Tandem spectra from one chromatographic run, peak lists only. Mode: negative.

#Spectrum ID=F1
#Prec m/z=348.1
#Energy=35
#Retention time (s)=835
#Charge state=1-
206.9 951
208.1 54
278.9 58
290.8 341
303.9 1000
305.0 87

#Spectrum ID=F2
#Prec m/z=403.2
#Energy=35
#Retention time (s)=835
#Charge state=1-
161.0 794
179.0 1000
223.1 850
241.1 525
335.0 587
356.9 635
358.0 458
358.8 560
370.1 362
385.0 960

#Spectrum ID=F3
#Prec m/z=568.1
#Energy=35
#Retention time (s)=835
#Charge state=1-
207.0 217
304.1 179
347.8 1000
349.0 67
484.7 70
500.8 144
509.0 84
520.7 116
521.9 220
522.7 93

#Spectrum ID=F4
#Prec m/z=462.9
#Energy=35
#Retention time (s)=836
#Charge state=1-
161.0 43
220.6 40
395.0 47
403.0 73
404.0 168
404.8 1000
405.8 113
416.0 71
416.8 41
425.1 50

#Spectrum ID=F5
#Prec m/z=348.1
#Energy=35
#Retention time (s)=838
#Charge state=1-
207.0 943
208.1 49
279.0 57
290.8 387
304.0 1000
305.0 86

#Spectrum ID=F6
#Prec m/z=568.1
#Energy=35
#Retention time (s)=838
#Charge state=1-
207.0 146
304.1 189
347.8 1000
348.9 106
484.4 94
500.9 76
520.3 76
521.2 142
521.9 134
522.8 97

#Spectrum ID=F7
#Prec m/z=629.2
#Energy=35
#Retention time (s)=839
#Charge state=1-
393.1 65
467.0 42
470.1 57
495.2 44
509.2 69
513.1 428
514.0 1000
515.1 206
611.0 224
612.0 53

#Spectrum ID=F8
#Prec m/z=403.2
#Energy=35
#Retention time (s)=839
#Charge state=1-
161.0 458
179.1 499
220.9 284
221.9 396
222.9 1000
241.1 378
334.9 294
344.8 354
357.0 467
384.9 744

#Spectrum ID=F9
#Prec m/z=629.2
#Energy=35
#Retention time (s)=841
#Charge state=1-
393.1 62
467.0 36
470.1 39
495.1 54
509.1 45
513.1 479
514.1 1000
515.2 200
611.0 210
612.1 62

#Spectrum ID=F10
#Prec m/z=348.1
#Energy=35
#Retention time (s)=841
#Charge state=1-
207.0 1000
208.1 50
278.9 68
290.9 360
303.1 48
304.0 984
305.1 80

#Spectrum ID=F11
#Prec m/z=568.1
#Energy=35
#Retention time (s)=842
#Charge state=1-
207.0 197
304.0 272
322.9 58
347.9 1000
416.1 79
432.8 76
500.6 61
521.1 243
521.9 188
522.6 92

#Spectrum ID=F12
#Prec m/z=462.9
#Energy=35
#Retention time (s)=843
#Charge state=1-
219.0 85
220.9 60
393.7 44
395.0 69
403.1 81
404.0 167
404.8 1000
405.9 177
415.9 55
416.8 94

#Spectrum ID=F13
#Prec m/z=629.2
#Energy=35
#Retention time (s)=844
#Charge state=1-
393.1 81
467.0 31
495.0 48
509.1 54
513.1 501
514.1 1000
515.1 207
611.1 191
612.1 58

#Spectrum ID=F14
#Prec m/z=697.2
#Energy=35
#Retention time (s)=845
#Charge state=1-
651.1 1000

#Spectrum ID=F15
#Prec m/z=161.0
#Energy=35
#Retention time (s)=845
59.0 180
73.0 310
88.8 348
101.0 519
113.0 823
124.9 1000
130.9 998
132.9 223
143.1 540
161.0 994

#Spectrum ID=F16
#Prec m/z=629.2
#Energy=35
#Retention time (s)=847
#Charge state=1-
393.1 66
470.1 31
495.1 47
509.2 53
513.1 420
514.1 1000
515.1 176
611.0 235
612.2 43

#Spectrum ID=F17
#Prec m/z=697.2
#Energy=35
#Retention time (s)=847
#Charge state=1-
651.0 1000

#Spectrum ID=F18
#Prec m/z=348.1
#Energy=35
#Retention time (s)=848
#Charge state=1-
207.0 942
208.1 43
278.9 70
290.9 365
302.8 41
304.1 1000
305.2 84

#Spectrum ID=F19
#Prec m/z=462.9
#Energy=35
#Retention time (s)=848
218.9 59
395.0 37
395.9 40
403.7 158
404.8 1000
405.8 187
415.8 76
417.0 168
418.0 48
425.2 40

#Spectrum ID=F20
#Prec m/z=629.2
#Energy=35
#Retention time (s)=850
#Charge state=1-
393.2 59
495.0 68
509.1 55
513.1 439
514.1 1000
515.1 230
611.0 191
612.1 52

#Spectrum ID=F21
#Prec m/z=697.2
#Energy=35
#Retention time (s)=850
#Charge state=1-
599.3 41
651.1 1000

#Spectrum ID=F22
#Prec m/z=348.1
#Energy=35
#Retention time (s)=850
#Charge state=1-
207.0 1000
208.1 47
278.9 76
290.9 338
303.2 61
304.0 972
305.1 86

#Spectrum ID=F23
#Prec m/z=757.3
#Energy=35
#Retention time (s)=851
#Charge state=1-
530.9 1000
532.0 104
652.3 84
666.8 97
688.5 129
709.8 282
710.9 230
711.8 170
738.0 122
739.1 115

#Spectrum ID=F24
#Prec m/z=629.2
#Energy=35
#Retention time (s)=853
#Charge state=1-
393.0 59
470.0 30
495.0 41
509.0 53
513.1 423
514.1 1000
515.1 193
611.1 164
612.3 58

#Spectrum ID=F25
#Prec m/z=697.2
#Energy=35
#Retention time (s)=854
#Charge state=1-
347.9 50
567.4 33
592.9 40
599.3 73
600.1 37
601.2 30
627.9 30
640.8 40
651.0 1000
652.1 45

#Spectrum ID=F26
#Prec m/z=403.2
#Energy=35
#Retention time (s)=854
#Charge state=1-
161.0 684
179.0 1000
220.9 344
221.9 292
222.9 475
241.1 425
242.1 613
356.9 355
384.9 753
385.9 339

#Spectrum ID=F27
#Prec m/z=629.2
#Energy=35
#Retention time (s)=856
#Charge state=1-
393.1 94
466.9 40
495.0 44
509.1 52
513.1 543
514.1 1000
515.0 220
583.0 41
611.0 227
612.1 65

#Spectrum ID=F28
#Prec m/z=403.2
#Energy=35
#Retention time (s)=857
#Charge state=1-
161.0 580
163.0 235
179.0 1000
220.8 260
221.9 248
223.0 373
242.1 519
334.9 311
356.9 219
385.1 714

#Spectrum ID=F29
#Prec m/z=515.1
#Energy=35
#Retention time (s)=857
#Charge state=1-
191.0 636
192.1 34
323.1 56
351.1 37
353.0 1000
354.1 142
469.0 32
469.9 49

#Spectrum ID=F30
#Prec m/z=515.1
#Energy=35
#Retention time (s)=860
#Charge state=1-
191.1 629
192.1 50
323.0 92
353.0 1000
354.1 149
446.8 63
468.1 36
468.8 33
469.7 49

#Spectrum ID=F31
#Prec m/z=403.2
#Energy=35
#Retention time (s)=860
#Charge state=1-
161.1 790
179.1 1000
180.2 153
220.9 179
221.9 164
222.9 192
242.1 324
335.0 161
356.7 314
385.1 487

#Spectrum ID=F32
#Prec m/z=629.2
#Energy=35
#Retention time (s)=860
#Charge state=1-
448.9 61
495.1 74
509.1 61
513.0 393
514.0 1000
515.1 211
560.3 73
581.7 111
582.8 176
611.1 286

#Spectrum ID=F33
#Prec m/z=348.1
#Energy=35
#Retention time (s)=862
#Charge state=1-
207.0 962
208.1 59
278.8 63
290.8 407
302.8 42
304.0 1000
305.1 84

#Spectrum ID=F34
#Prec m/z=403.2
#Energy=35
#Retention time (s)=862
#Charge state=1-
143.1 85
149.1 176
161.0 585
179.0 1000
180.1 137
221.0 73
222.9 162
241.1 114
242.0 199
385.1 429

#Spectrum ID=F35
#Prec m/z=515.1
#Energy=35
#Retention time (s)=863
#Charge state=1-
191.0 741
323.0 94
352.9 1000
354.1 109
425.1 42
445.9 46
446.9 81
456.7 40
468.9 75
469.9 93

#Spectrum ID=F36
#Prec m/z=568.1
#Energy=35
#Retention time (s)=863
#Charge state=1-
206.9 247
243.2 113
304.0 142
325.1 215
347.9 1000
367.0 281
486.9 123
500.2 112
521.1 120
521.8 126

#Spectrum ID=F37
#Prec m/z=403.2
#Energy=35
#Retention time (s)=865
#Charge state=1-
149.0 181
161.1 638
179.1 1000
180.1 69
223.0 90
241.1 94
242.0 73
335.0 59
385.1 352
386.1 68

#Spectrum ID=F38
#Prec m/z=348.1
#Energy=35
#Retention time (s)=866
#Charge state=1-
207.0 970
208.0 46
279.0 73
280.8 38
291.0 354
303.2 65
304.1 1000
305.1 66

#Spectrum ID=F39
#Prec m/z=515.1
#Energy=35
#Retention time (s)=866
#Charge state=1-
191.0 708
323.2 285
353.0 1000
354.0 148
425.2 200
447.2 193
448.1 143
467.8 143
468.9 307
469.9 234

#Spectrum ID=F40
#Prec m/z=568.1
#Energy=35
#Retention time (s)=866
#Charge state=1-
207.0 176
304.1 196
347.8 1000
367.1 130
486.9 109
499.9 129
510.8 82
520.6 126
521.6 218
548.5 125

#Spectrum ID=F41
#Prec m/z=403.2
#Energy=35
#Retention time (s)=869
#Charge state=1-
143.0 73
149.0 153
161.1 607
162.1 93
179.0 1000
180.1 100
223.0 85
241.1 85
385.0 317
386.1 88

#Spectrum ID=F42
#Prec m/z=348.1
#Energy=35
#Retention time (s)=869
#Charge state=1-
207.0 1000
207.9 48
278.9 72
290.9 349
302.9 48
304.0 918
305.1 72

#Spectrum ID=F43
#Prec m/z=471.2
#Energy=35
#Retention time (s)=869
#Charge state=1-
403.1 313
404.2 66
425.1 1000
426.2 167

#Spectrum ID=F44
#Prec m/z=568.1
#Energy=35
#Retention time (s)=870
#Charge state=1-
207.0 218
304.1 228
322.9 81
347.8 1000
348.7 100
498.7 130
500.9 136
520.9 231
521.8 288
523.0 216

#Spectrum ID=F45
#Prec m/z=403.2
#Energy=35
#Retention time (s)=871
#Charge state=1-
142.9 62
149.1 179
161.0 600
162.0 89
179.1 1000
180.1 110
223.0 70
241.3 65
385.1 282
386.0 61

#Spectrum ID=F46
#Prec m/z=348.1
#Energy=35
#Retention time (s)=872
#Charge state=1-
207.0 865
208.0 59
279.0 79
291.0 336
304.0 1000
305.1 66

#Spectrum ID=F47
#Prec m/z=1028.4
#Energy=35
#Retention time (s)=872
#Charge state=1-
459.8 298
668.2 341
805.5 409
819.8 1000
867.2 294
907.1 466
980.5 667
981.8 797
1008.9 574
1009.6 393

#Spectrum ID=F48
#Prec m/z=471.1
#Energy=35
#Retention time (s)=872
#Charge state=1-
403.1 342
404.1 59
425.0 1000
426.1 224

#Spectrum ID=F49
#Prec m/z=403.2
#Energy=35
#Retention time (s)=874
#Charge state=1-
143.1 65
149.1 190
161.0 661
162.0 84
179.0 1000
180.0 134
222.9 45
241.1 52
385.1 295
386.1 82

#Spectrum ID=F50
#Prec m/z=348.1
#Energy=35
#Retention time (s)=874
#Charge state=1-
206.9 1000
208.1 44
278.8 68
281.0 43
290.8 325
302.9 55
304.0 919
305.1 67

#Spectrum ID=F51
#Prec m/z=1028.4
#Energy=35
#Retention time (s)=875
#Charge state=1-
653.1 601
777.8 357
806.3 499
819.4 762
820.5 772
979.8 361
980.8 1000
981.6 889
1007.3 481
1010.6 412

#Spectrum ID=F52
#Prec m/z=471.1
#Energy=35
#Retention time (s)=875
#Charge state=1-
403.0 401
404.2 66
425.1 1000
426.1 146

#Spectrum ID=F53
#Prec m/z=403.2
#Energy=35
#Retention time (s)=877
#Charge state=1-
143.1 62
149.0 172
161.0 689
162.1 58
179.1 1000
180.1 86
222.9 44
241.1 56
385.1 391

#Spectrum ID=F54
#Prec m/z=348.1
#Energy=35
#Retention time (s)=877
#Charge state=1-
206.9 946
208.0 44
278.9 63
290.8 345
303.0 48
304.0 1000
305.1 75

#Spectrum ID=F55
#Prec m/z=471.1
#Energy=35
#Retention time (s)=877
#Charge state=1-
403.1 381
404.2 69
425.1 1000
426.1 157

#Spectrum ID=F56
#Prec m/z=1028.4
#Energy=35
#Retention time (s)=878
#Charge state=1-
805.7 515
829.0 421
870.1 450
937.4 461
958.3 402
980.1 299
980.7 855
981.6 1000
982.7 409
1007.9 505

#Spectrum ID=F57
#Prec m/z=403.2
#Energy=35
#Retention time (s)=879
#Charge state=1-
143.1 54
149.1 144
161.1 662
162.1 57
179.0 1000
180.0 81
241.0 36
385.2 270
386.1 58

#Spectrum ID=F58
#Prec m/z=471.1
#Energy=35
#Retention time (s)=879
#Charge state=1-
403.1 413
404.1 71
425.1 1000
426.2 183

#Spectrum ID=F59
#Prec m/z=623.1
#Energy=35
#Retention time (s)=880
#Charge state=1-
402.0 74
403.1 1000
471.0 46
539.0 37
554.9 33
575.6 59
576.8 167
577.9 55

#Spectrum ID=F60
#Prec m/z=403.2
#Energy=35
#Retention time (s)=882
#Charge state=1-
143.1 44
149.1 160
161.0 544
162.1 57
179.1 1000
180.1 123
241.1 46
385.2 275
386.0 38

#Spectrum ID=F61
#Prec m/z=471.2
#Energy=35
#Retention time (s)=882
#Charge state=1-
403.1 386
404.1 63
425.0 1000
426.0 166

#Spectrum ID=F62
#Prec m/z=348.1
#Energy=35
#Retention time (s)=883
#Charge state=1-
207.0 962
208.1 54
278.9 58
281.0 31
290.8 360
304.0 1000
305.0 86

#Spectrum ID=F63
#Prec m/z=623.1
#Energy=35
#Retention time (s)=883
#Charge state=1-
402.1 103
403.2 1000
456.1 44
471.0 49
486.8 48
538.8 38
564.9 72
575.7 156
576.9 316
585.7 51

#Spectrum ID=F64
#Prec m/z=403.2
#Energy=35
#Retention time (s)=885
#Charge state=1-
143.1 95
149.1 174
161.1 605
162.1 70
179.0 1000
180.1 99
223.0 52
241.1 63
385.1 296
386.1 46

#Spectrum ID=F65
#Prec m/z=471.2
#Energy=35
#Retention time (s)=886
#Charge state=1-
306.0 94
403.2 303
404.2 50
425.0 1000
426.1 174

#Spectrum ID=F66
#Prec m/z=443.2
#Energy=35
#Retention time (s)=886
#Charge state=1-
219.0 391
221.0 1000
222.0 198
223.0 212
281.0 239
374.8 248
396.9 378
397.8 297
399.9 182
404.2 351

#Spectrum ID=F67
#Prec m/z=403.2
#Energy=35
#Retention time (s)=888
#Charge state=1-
149.0 166
161.0 767
162.0 99
179.0 1000
180.1 111
223.0 59
242.2 86
335.0 51
385.1 396
386.1 83

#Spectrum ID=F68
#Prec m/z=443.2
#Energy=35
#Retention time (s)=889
219.1 256
220.9 1000
221.9 168
223.0 242
374.9 221
395.8 155
397.1 309
398.0 317
400.0 169
404.1 147

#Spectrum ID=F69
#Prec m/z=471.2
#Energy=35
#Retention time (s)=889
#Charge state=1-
306.1 369
307.1 48
308.1 39
403.1 282
404.2 35
425.0 1000
426.0 173

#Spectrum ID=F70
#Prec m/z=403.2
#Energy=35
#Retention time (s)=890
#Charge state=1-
149.1 163
161.0 647
163.1 132
179.1 1000
223.0 116
241.0 148
242.1 239
356.9 109
385.2 349
386.1 99

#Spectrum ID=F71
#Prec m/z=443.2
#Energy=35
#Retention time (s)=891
218.8 300
219.9 209
220.9 1000
221.9 253
222.9 139
352.9 169
374.8 228
397.0 319
397.8 156
400.0 213

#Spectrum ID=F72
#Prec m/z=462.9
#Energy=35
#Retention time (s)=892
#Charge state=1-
218.9 118
394.3 66
395.0 63
403.1 197
404.1 215
404.8 1000
405.9 172
416.1 146
417.0 97
425.1 199

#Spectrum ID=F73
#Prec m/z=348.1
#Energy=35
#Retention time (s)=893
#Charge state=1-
207.0 1000
208.1 61
278.9 87
290.8 412
303.0 47
304.0 963
305.0 88

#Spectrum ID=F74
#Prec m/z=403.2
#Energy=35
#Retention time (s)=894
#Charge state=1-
161.0 612
179.0 1000
220.8 195
222.9 272
241.0 264
242.1 339
334.9 167
356.9 130
385.2 748
386.1 164

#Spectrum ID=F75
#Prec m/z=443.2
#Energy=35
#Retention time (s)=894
218.9 495
219.9 181
220.9 1000
221.8 159
222.8 355
374.1 138
374.8 182
395.7 134
396.9 436
400.0 179

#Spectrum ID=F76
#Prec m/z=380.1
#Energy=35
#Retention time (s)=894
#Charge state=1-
218.9 38
265.1 382
266.1 61
302.0 1000
303.1 140
320.9 47
322.9 39
340.9 120
342.6 59
343.2 52

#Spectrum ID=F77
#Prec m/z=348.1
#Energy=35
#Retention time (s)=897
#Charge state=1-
207.0 1000
208.1 48
279.0 55
290.8 405
303.1 58
304.0 969
305.1 74

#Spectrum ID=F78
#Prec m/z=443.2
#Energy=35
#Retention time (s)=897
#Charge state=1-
219.0 541
220.0 195
220.9 1000
221.9 193
222.9 169
396.0 177
396.9 495
397.8 250
398.9 216
400.1 209

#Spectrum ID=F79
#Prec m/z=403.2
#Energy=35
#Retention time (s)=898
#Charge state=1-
161.0 662
163.0 335
179.1 861
220.9 576
223.0 403
241.1 446
242.1 668
334.9 487
357.0 365
385.1 1000

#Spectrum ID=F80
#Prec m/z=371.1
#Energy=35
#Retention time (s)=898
162.9 505
164.0 42
286.8 214
304.0 31
324.9 1000
325.9 202
326.8 40

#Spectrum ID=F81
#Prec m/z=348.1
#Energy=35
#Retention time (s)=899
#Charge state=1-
207.0 965
208.1 44
278.9 71
290.8 357
302.9 34
304.0 1000
305.1 81

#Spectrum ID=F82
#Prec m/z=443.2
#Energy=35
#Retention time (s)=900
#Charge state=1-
160.9 196
219.0 348
219.9 186
220.9 1000
222.9 356
237.2 255
374.9 232
395.8 196
396.9 603
400.0 295

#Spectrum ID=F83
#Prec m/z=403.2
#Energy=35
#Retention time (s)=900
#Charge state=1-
161.0 433
162.9 188
179.2 645
220.9 269
223.0 349
241.0 341
242.1 848
334.9 331
360.0 208
385.0 1000

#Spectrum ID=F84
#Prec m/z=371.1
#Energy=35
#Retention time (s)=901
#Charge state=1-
162.9 500
286.8 231
303.0 39
324.9 1000
325.9 149
326.8 31

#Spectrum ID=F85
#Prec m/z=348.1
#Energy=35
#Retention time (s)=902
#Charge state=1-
207.0 1000
208.0 52
278.9 60
290.8 355
303.0 59
304.0 931
305.0 70

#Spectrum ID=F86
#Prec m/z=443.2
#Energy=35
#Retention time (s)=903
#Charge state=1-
161.0 134
163.0 140
218.9 454
220.9 1000
237.1 207
396.2 157
397.0 350
398.1 217
399.0 239
425.0 155

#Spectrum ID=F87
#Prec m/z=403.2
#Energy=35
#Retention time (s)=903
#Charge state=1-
161.1 355
179.1 701
220.9 543
223.0 495
241.0 406
242.1 1000
334.9 539
340.8 273
359.9 348
385.0 591

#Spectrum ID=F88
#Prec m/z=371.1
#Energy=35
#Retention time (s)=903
162.9 475
164.0 45
286.9 167
325.0 1000
326.0 124

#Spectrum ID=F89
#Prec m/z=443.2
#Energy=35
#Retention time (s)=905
218.9 463
220.0 266
221.0 1000
237.1 291
395.6 233
396.8 493
398.1 409
399.0 203
400.1 358
425.0 366

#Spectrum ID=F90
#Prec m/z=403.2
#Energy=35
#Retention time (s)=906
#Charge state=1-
161.1 529
179.1 1000
221.0 331
223.0 589
241.0 314
242.1 795
333.7 328
334.7 489
356.9 670
385.0 835

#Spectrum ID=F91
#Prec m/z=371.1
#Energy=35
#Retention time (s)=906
163.0 408
164.0 36
286.9 134
324.9 1000
326.0 158

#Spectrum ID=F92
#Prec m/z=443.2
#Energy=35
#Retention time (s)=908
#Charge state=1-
219.0 514
220.9 1000
223.0 189
375.0 242
395.9 231
396.9 608
398.0 289
399.0 320
400.0 207
425.1 656

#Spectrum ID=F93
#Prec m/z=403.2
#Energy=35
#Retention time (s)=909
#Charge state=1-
161.0 517
163.1 415
179.1 746
221.0 388
223.0 547
241.0 615
242.1 1000
335.0 399
357.0 273
385.1 779

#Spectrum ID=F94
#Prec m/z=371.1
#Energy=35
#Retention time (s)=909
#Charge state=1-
163.0 393
286.9 174
325.0 1000
326.0 158

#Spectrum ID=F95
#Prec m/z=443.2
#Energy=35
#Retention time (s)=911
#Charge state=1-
219.0 414
220.0 194
220.9 1000
222.9 238
374.8 158
397.0 459
398.0 244
399.1 162
400.1 173
425.0 554

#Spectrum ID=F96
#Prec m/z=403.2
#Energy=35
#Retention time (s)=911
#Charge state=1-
161.0 581
179.0 693
220.9 425
223.0 682
241.2 479
242.2 806
356.9 305
360.0 333
366.1 331
385.0 1000

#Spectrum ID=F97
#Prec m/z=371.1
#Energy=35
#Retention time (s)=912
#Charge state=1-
163.0 507
164.1 37
286.9 159
325.0 1000
326.0 201
326.9 34

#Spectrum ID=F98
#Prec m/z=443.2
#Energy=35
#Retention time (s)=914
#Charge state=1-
218.9 337
220.3 253
221.0 987
221.9 304
222.9 269
357.1 246
396.9 541
398.0 319
399.9 290
425.0 1000

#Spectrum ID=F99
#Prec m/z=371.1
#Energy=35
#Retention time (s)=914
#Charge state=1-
163.0 461
164.1 43
286.9 128
324.9 1000
325.9 205

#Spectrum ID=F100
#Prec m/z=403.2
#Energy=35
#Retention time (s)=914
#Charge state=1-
161.1 417
179.0 921
220.9 434
222.9 874
241.1 427
242.0 1000
334.0 385
334.9 499
356.8 499
385.1 903

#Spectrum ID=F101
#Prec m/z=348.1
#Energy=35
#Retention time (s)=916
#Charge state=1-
207.0 1000
208.1 58
279.0 72
280.9 31
290.8 385
303.0 66
304.0 979
305.1 76

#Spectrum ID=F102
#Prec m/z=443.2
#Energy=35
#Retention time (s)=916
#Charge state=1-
219.0 589
220.2 279
220.9 1000
222.8 232
357.2 413
374.8 256
396.9 497
399.3 202
400.0 491
425.1 625

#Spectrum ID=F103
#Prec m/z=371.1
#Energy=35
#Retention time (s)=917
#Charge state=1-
163.0 473
164.0 39
286.8 140
325.0 1000
326.0 154

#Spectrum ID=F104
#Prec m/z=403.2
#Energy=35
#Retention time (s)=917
161.0 631
179.1 787
221.0 375
223.0 502
241.2 599
242.1 1000
335.0 487
357.0 679
385.1 712
386.1 402

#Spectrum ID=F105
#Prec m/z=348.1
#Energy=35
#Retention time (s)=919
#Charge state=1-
207.0 1000
208.1 61
279.0 70
290.9 363
302.8 45
304.0 969
305.1 90

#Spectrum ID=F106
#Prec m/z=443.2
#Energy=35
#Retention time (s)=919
218.9 421
219.9 175
220.9 1000
221.9 235
222.9 207
374.8 259
396.9 646
397.8 211
400.0 325
424.9 220

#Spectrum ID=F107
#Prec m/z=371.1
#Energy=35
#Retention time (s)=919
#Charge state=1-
163.0 447
164.1 55
286.8 102
324.9 1000
325.9 121
326.8 30

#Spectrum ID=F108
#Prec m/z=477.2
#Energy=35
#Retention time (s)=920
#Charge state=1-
291.0 42
341.1 74
388.0 117
408.9 43
409.9 40
431.1 1000
432.1 182

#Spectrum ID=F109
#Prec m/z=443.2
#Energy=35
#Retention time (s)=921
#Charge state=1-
219.0 594
220.9 1000
223.0 358
237.1 240
280.9 235
374.9 253
396.9 468
398.9 275
399.8 303
425.1 404

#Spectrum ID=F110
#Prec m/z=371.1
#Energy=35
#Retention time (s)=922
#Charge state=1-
162.9 497
164.1 47
286.9 108
324.9 1000
325.9 153

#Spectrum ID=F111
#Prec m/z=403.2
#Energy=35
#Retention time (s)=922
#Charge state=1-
161.0 805
179.1 788
220.9 334
223.1 646
241.1 426
242.1 1000
334.9 499
357.9 362
358.8 421
385.0 905

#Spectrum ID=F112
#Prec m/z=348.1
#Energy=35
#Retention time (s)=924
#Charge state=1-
207.0 1000
208.1 54
278.9 77
290.9 350
302.9 43
304.0 949
305.0 74

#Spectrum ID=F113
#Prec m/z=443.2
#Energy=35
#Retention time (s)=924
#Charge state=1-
218.9 531
220.9 1000
223.0 103
237.2 109
374.8 166
396.8 429
397.9 189
398.9 113
400.1 152
425.0 152

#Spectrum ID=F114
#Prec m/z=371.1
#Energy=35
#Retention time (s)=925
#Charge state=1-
163.0 463
286.9 121
325.0 1000
326.0 146

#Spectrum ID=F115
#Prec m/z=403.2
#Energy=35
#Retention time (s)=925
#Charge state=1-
160.9 719
163.0 390
179.1 1000
222.9 480
241.1 431
242.1 851
334.9 396
356.9 383
358.0 353
385.0 792

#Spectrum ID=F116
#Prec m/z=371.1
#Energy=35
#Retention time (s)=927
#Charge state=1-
162.9 459
164.0 37
286.8 84
324.9 1000
325.9 135

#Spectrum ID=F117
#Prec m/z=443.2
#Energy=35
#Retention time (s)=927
143.0 141
219.0 401
220.8 1000
221.9 219
222.9 138
374.3 192
396.2 176
397.0 282
397.9 137
400.0 201

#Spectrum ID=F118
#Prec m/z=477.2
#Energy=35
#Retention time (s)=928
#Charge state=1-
291.0 45
341.0 60
388.1 85
407.7 36
408.8 39
420.9 32
429.7 36
431.0 1000
432.1 218

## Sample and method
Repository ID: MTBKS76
